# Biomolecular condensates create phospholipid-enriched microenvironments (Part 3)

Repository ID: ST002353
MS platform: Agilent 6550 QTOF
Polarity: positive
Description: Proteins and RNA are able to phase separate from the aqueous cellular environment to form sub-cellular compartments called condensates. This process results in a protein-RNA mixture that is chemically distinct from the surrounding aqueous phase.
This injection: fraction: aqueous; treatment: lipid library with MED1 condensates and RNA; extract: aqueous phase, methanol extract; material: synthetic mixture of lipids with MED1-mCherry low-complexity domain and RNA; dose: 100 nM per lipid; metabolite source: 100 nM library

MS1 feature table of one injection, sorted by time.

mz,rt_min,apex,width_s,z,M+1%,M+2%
253.247,28.05,9.7e3,11,-,-,-
121.051,28.05,9.0e3,8,-,-,-
267.125,28.07,4.0e4,31,-,-,-
249.186,28.07,3.7e4,31,-,-,-
383.255,28.07,3.5e4,31,-,-,-
328.213,28.07,3.1e4,31,-,-,-
327.208,28.07,3.1e4,31,-,-,-
187.097,28.07,2.3e4,31,-,-,-
255.159,28.07,2.2e4,31,-,-,-
356.244,28.07,2.1e4,31,-,-,-
153.092,28.07,1.9e4,31,-,-,-
171.103,28.07,1.8e4,31,-,-,-
333.168,28.07,1.8e4,31,-,-,-
247.131,28.07,1.8e4,31,-,-,-
193.123,28.07,1.7e4,31,-,-,-
240.168,28.07,1.5e4,31,-,-,-
258.177,28.07,1.5e4,31,-,-,-
282.245,28.07,1.5e4,31,-,-,-
198.158,28.07,1.4e4,31,-,-,-
253.216,28.07,1.3e4,31,-,-,-
250.113,28.07,1.2e4,14,-,-,-
143.107,28.07,1.1e4,13,-,-,-
339.223,28.07,1.1e4,8,-,-,-
137.097,28.07,9.3e3,15,-,-,-
215.129,28.08,4.2e4,31,-,-,-
123.081,28.08,1.4e4,31,-,-,-
111.081,28.08,1.2e4,20,-,-,-
338.234,28.10,2.4e4,31,-,-,-
255.233,28.12,2.2e4,31,-,-,-
280.164,28.12,1.4e4,31,-,-,-
210.157,28.12,9.1e3,7,-,-,-
201.089,28.13,1.3e4,31,-,-,-
331.055,28.13,1.2e4,31,-,-,-
251.129,28.13,1.2e4,31,-,-,-
323.186,28.15,2.3e4,31,-,-,-
241.217,28.15,2.2e4,31,-,-,-
46.065,28.15,2.0e4,31,-,-,-
213.113,28.15,1.6e4,31,-,-,-
181.123,28.15,1.5e4,31,-,-,-
177.128,28.15,1.2e4,31,-,-,-
233.116,28.15,1.1e4,29,-,-,-
449.291,28.15,9.9e3,19,-,-,-
223.098,28.15,9.4e3,8,-,-,-
279.193,28.16,4.2e4,31,-,-,-
269.175,28.16,3.9e4,31,-,-,-
346.011,28.16,3.6e4,31,-,-,-
224.130,28.16,3.0e4,31,-,-,-
132.066,28.16,2.3e4,31,-,-,-
95.086,28.16,2.1e4,31,-,-,-
187.073,28.16,2.1e4,31,-,-,-
195.139,28.16,1.8e4,31,-,-,-
233.191,28.16,1.5e4,31,-,-,-
279.269,28.16,1.5e4,31,-,-,-
261.222,28.16,1.3e4,31,-,-,-
245.190,28.16,1.3e4,31,-,-,-
211.133,28.16,1.2e4,31,-,-,-
215.164,28.16,1.0e4,14,-,-,-
195.103,28.18,3.4e4,31,-,-,-
162.100,28.18,3.1e4,31,-,-,-
239.128,28.18,2.4e4,18,-,-,-
420.333,28.18,2.0e4,31,-,-,-
261.243,28.18,1.6e4,31,-,-,-
121.064,28.18,9.8e3,13,-,-,-
267.195,28.20,1.9e4,31,-,-,-
269.248,28.20,1.8e4,31,-,-,-
181.160,28.20,1.2e4,31,-,-,-
314.097,28.20,1.2e4,31,-,-,-
207.175,28.21,1.7e4,31,-,-,-
247.226,28.21,1.4e4,31,-,-,-
273.221,28.21,1.3e4,31,-,-,-
242.176,28.21,1.3e4,31,-,-,-
283.266,28.21,1.2e4,31,-,-,-
279.230,28.21,1.0e4,21,-,-,-
191.143,28.21,8.9e3,15,-,-,-
141.092,28.23,3.8e4,31,-,-,-
220.143,28.23,2.7e4,31,-,-,-
282.280,28.23,2.4e4,31,-,-,-
213.149,28.23,2.3e4,31,-,-,-
197.082,28.23,2.0e4,31,-,-,-
219.105,28.23,2.0e4,29,-,-,-
195.175,28.23,1.4e4,31,-,-,-
292.200,28.23,1.4e4,31,-,-,-
185.155,28.23,1.3e4,31,-,-,-
217.122,28.23,1.3e4,31,-,-,-
249.147,28.23,1.1e4,31,-,-,-
264.244,28.23,1.1e4,19,-,-,-
189.089,28.27,2.7e4,31,-,-,-
138.092,28.27,2.5e4,31,-,-,-
205.160,28.27,2.4e4,31,-,-,-
236.098,28.27,1.9e4,31,-,-,-
247.206,28.27,1.4e4,31,-,-,-
167.108,28.27,1.3e4,31,-,-,-
281.249,28.27,1.0e4,15,-,-,-
269.210,28.27,9.3e3,19,-,-,-
322.239,28.28,2.3e4,31,-,-,-
155.107,28.28,1.7e4,31,-,-,-
214.091,28.28,1.6e4,31,-,-,-
287.237,28.28,1.4e4,31,-,-,-
275.237,28.28,1.3e4,27,-,-,-
256.192,28.28,1.3e4,31,-,-,-
